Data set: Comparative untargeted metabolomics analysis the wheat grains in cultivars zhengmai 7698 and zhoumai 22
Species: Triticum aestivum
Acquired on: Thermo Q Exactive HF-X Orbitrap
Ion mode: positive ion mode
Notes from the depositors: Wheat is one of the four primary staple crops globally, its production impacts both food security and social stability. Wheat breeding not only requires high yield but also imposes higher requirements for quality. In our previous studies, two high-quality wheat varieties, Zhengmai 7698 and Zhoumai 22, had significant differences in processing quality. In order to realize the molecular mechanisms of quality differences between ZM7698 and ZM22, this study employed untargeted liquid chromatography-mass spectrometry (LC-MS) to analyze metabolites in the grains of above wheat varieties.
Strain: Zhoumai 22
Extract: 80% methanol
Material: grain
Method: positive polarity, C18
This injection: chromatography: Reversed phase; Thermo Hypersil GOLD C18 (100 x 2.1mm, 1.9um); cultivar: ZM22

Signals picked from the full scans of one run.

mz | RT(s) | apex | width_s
161.132 | 559 | 2.6e7 | 11
133.101 | 559 | 2.2e7 | 11
196.170 | 559 | 2.1e7 | 11
149.132 | 559 | 2.0e7 | 8
123.117 | 559 | 1.7e7 | 8
121.101 | 559 | 1.5e7 | 9
303.265 | 559 | 1.3e7 | 5
105.070 | 559 | 1.2e7 | 10
221.190 | 559 | 1.1e7 | 10
153.127 | 559 | 7.9e6 | 12
125.096 | 559 | 6.5e6 | 11
115.054 | 559 | 4.6e6 | 11
532.390 | 559 | 3.9e6 | 12
123.081 | 559 | 3.8e6 | 6
318.219 | 560 | 2.0e7 | 13
318.210 | 560 | 1.9e7 | 11
219.211 | 560 | 1.1e7 | 10
181.159 | 560 | 1.1e7 | 11
292.263 | 560 | 1.1e7 | 10
167.143 | 560 | 1.0e7 | 9
336.221 | 560 | 9.0e6 | 11
221.226 | 560 | 8.7e6 | 11
225.204 | 560 | 6.4e6 | 11
922.728 | 560 | 6.0e6 | 8
718.623 | 560 | 5.9e6 | 10
303.345 | 560 | 4.9e6 | 7
196.206 | 560 | 4.4e6 | 10
217.195 | 560 | 4.0e6 | 8
586.309 | 560 | 2.5e7 | 5
238.216 | 560 | 2.1e7 | 12
184.073 | 560 | 2.0e7 | 6
119.086 | 560 | 1.7e7 | 5
182.154 | 560 | 1.5e7 | 11
459.248 | 560 | 1.4e7 | 5
179.143 | 560 | 1.1e7 | 11
151.112 | 560 | 9.9e6 | 10
575.413 | 560 | 9.7e6 | 13
109.065 | 560 | 9.2e6 | 11
139.112 | 560 | 7.6e6 | 9
654.296 | 560 | 4.1e6 | 7
175.148 | 561 | 2.8e7 | 11
147.117 | 561 | 2.3e7 | 11
193.159 | 561 | 1.6e7 | 11
399.308 | 561 | 1.5e7 | 15
165.164 | 561 | 1.2e7 | 11
151.148 | 561 | 1.0e7 | 8
168.138 | 561 | 9.8e6 | 11
203.180 | 561 | 9.1e6 | 10
546.903 | 561 | 7.4e6 | 4
107.086 | 561 | 6.9e6 | 11
1277.901 | 561 | 5.6e6 | 5
1015.672 | 561 | 4.8e6 | 5
571.506 | 561 | 4.2e6 | 5
210.185 | 561 | 2.9e7 | 11
163.148 | 561 | 2.6e7 | 13
348.238 | 561 | 1.9e7 | 12
207.174 | 561 | 1.5e7 | 11
221.631 | 561 | 1.4e7 | 6
301.919 | 561 | 1.3e7 | 8
579.496 | 561 | 1.1e7 | 6
407.275 | 561 | 1.1e7 | 6
580.292 | 561 | 9.2e6 | 6
177.164 | 561 | 8.5e6 | 10
111.081 | 561 | 6.7e6 | 9
137.096 | 561 | 6.7e6 | 12
286.271 | 561 | 6.1e6 | 13
302.516 | 561 | 5.4e6 | 2
300.963 | 561 | 5.1e6 | 17
279.972 | 561 | 5.1e6 | 6
550.892 | 561 | 4.1e6 | 5
1011.583 | 561 | 3.8e6 | 8
128.107 | 562 | 2.4e7 | 7
302.294 | 562 | 2.2e7 | 4
302.346 | 562 | 1.9e7 | 3
121.101 | 562 | 1.9e7 | 3
280.224 | 562 | 1.7e7 | 3
262.253 | 562 | 1.3e7 | 11
137.132 | 562 | 1.1e7 | 11
718.121 | 562 | 9.3e6 | 6
280.179 | 562 | 9.2e6 | 11
154.123 | 562 | 8.6e6 | 11
280.307 | 562 | 8.3e6 | 4
500.191 | 562 | 6.3e6 | 12
303.651 | 562 | 5.7e6 | 11
300.848 | 562 | 5.7e6 | 9
195.175 | 562 | 5.3e6 | 13
485.360 | 562 | 4.6e6 | 5
615.222 | 562 | 4.5e6 | 5
303.150 | 562 | 4.4e6 | 5
123.117 | 562 | 1.6e7 | 4
303.222 | 562 | 5.7e6 | 10
140.107 | 562 | 4.9e6 | 13
280.240 | 563 | 2.0e7 | 14
541.334 | 563 | 1.5e7 | 5
401.266 | 563 | 1.4e7 | 4
509.287 | 563 | 8.5e6 | 6
473.266 | 563 | 6.7e6 | 5
321.240 | 563 | 4.2e6 | 4
621.238 | 563 | 1.5e7 | 5
302.576 | 563 | 8.5e6 | 8
